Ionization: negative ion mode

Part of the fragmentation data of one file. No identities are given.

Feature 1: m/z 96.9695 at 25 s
strong, above 40% of base peak	78.959

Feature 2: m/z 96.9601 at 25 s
strong, above 40% of base peak	78.959 / 96.960
weak, below 10%	79.957

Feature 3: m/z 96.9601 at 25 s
strong, above 40% of base peak	78.959 / 96.960

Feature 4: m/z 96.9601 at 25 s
strong, above 40% of base peak	78.959 / 96.960

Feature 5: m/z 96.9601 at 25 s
strong, above 40% of base peak	78.959 / 96.960

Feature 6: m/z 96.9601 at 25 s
strong, above 40% of base peak	78.959 / 96.960

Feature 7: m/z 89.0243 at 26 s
strong, above 40% of base peak	89.024
weak, below 10%	85.029

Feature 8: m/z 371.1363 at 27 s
strong, above 40% of base peak	371.137
weak, below 10%	189.058 / 207.068

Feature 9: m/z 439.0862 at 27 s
strong, above 40% of base peak	439.086

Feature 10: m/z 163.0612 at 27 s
strong, above 40% of base peak	163.061

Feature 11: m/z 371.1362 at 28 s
strong, above 40% of base peak	371.136
medium, 10-40%	370.140

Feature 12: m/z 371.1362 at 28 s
strong, above 40% of base peak	371.137
weak, below 10%	189.058 / 207.068

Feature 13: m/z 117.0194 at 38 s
strong, above 40% of base peak	73.029
medium, 10-40%	117.019

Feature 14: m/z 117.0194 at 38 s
strong, above 40% of base peak	73.029
medium, 10-40%	117.019

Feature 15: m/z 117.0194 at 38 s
strong, above 40% of base peak	73.029
medium, 10-40%	117.019

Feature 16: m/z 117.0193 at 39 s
strong, above 40% of base peak	73.029
medium, 10-40%	117.019

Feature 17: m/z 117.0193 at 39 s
strong, above 40% of base peak	73.029
medium, 10-40%	117.019

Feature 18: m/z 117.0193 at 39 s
strong, above 40% of base peak	73.029

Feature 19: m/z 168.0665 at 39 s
strong, above 40% of base peak	168.067

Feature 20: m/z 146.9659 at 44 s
strong, above 40% of base peak	59.013 / 61.988

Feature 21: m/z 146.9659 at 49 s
strong, above 40% of base peak	61.988
medium, 10-40%	59.013

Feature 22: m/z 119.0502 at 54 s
strong, above 40% of base peak	119.050

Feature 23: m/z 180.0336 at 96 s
strong, above 40% of base peak	180.034

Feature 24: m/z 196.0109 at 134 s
strong, above 40% of base peak	79.957
medium, 10-40%	196.011

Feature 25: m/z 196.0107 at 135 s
strong, above 40% of base peak	79.957 / 196.011

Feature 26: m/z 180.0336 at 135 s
strong, above 40% of base peak	180.034

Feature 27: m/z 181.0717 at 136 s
strong, above 40% of base peak	181.072

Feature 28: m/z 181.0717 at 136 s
strong, above 40% of base peak	136.984
medium, 10-40%	181.072

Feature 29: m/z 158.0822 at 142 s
strong, above 40% of base peak	116.072 / 158.082

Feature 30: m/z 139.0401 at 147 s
strong, above 40% of base peak	139.040

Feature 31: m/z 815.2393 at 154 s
strong, above 40% of base peak	769.234 / 815.240
medium, 10-40%	770.237
weak, below 10%	767.238 / 771.239 / 813.244

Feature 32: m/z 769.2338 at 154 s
strong, above 40% of base peak	769.234
weak, below 10%	767.238

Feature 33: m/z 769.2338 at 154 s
strong, above 40% of base peak	769.234
medium, 10-40%	751.224
weak, below 10%	721.212

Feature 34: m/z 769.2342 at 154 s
strong, above 40% of base peak	127.932 / 129.923 / 769.235

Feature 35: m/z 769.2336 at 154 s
strong, above 40% of base peak	127.931 / 129.923 / 769.235

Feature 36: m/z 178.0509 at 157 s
strong, above 40% of base peak	134.061
medium, 10-40%	178.051

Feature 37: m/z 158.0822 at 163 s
strong, above 40% of base peak	158.082

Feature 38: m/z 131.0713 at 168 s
strong, above 40% of base peak	85.066 / 131.071

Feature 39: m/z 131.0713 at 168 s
strong, above 40% of base peak	85.066 / 131.071

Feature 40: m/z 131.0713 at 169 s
strong, above 40% of base peak	85.066 / 131.071

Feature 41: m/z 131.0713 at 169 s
strong, above 40% of base peak	85.066 / 131.071

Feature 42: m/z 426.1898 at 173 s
strong, above 40% of base peak	426.190

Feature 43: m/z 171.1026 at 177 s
strong, above 40% of base peak	171.103
medium, 10-40%	126.881

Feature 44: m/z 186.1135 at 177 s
strong, above 40% of base peak	125.097 / 186.114

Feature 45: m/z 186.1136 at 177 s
strong, above 40% of base peak	125.097 / 186.113

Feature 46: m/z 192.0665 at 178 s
strong, above 40% of base peak	192.067
medium, 10-40%	147.045

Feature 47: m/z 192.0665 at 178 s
strong, above 40% of base peak	61.988 / 192.067

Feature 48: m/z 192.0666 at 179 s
strong, above 40% of base peak	192.066

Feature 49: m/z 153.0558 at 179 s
strong, above 40% of base peak	153.056

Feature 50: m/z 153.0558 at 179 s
strong, above 40% of base peak	109.066
weak, below 10%	153.056

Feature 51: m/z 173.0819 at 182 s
strong, above 40% of base peak	111.082 / 173.082

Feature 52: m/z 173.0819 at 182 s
strong, above 40% of base peak	111.082 / 173.082

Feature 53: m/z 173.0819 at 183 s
strong, above 40% of base peak	111.082 / 173.082

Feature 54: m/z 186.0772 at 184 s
strong, above 40% of base peak	140.035 / 186.077
medium, 10-40%	112.040

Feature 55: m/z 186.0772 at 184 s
strong, above 40% of base peak	164.035 / 186.077
weak, below 10%	165.039 / 167.035

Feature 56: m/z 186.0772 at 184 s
strong, above 40% of base peak	140.035 / 186.077

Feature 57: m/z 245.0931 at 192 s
strong, above 40% of base peak	203.083 / 245.093

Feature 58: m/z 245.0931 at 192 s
strong, above 40% of base peak	245.093

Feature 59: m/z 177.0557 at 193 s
strong, above 40% of base peak	133.066 / 177.056

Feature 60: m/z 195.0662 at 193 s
strong, above 40% of base peak	151.076 / 195.066

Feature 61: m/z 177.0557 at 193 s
strong, above 40% of base peak	133.066
medium, 10-40%	177.056

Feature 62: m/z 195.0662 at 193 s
strong, above 40% of base peak	177.056 / 181.051 / 195.066

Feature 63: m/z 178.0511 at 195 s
strong, above 40% of base peak	178.051

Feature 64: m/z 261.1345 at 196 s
strong, above 40% of base peak	144.046 / 261.135

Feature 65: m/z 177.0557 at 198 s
strong, above 40% of base peak	177.056

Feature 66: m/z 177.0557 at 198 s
strong, above 40% of base peak	177.056

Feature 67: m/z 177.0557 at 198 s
strong, above 40% of base peak	133.066 / 177.056

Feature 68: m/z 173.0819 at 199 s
strong, above 40% of base peak	138.020
medium, 10-40%	112.986
weak, below 10%	96.960 / 116.929 / 121.030 / 132.868 / 134.865 / 139.023 / 144.046 / 146.966 / 160.842 / 162.839 / 164.927 / 173.082

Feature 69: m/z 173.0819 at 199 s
strong, above 40% of base peak	129.092 / 173.082

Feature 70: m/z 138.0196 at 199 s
strong, above 40% of base peak	138.020

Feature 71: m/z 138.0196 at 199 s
strong, above 40% of base peak	138.020
medium, 10-40%	108.022

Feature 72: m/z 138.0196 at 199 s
strong, above 40% of base peak	138.020
medium, 10-40%	108.022

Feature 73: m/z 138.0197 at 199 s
strong, above 40% of base peak	108.022 / 138.020

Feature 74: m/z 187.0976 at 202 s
strong, above 40% of base peak	187.098

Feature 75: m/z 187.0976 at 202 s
strong, above 40% of base peak	125.097 / 187.098

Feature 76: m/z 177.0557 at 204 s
strong, above 40% of base peak	133.066
medium, 10-40%	177.056

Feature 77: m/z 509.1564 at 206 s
strong, above 40% of base peak	465.167 / 509.156
medium, 10-40%	259.073

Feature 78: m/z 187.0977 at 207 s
strong, above 40% of base peak	125.097 / 187.098

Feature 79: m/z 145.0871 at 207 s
strong, above 40% of base peak	99.082 / 145.087

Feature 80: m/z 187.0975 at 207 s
strong, above 40% of base peak	125.097 / 187.098

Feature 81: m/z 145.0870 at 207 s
strong, above 40% of base peak	99.082 / 145.087

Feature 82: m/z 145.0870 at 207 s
strong, above 40% of base peak	99.082 / 145.087

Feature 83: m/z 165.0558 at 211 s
strong, above 40% of base peak	136.933 / 165.056

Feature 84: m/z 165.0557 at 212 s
strong, above 40% of base peak	165.056
medium, 10-40%	136.932

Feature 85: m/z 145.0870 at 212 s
strong, above 40% of base peak	99.082
medium, 10-40%	145.087

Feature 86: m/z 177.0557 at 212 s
strong, above 40% of base peak	133.066 / 177.055

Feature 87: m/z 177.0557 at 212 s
strong, above 40% of base peak	133.066 / 177.056

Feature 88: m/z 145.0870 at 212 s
strong, above 40% of base peak	99.082 / 145.087

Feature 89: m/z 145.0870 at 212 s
strong, above 40% of base peak	99.082 / 145.087

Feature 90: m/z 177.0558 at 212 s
strong, above 40% of base peak	133.066 / 177.056

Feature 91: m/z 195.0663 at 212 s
strong, above 40% of base peak	151.076 / 195.066
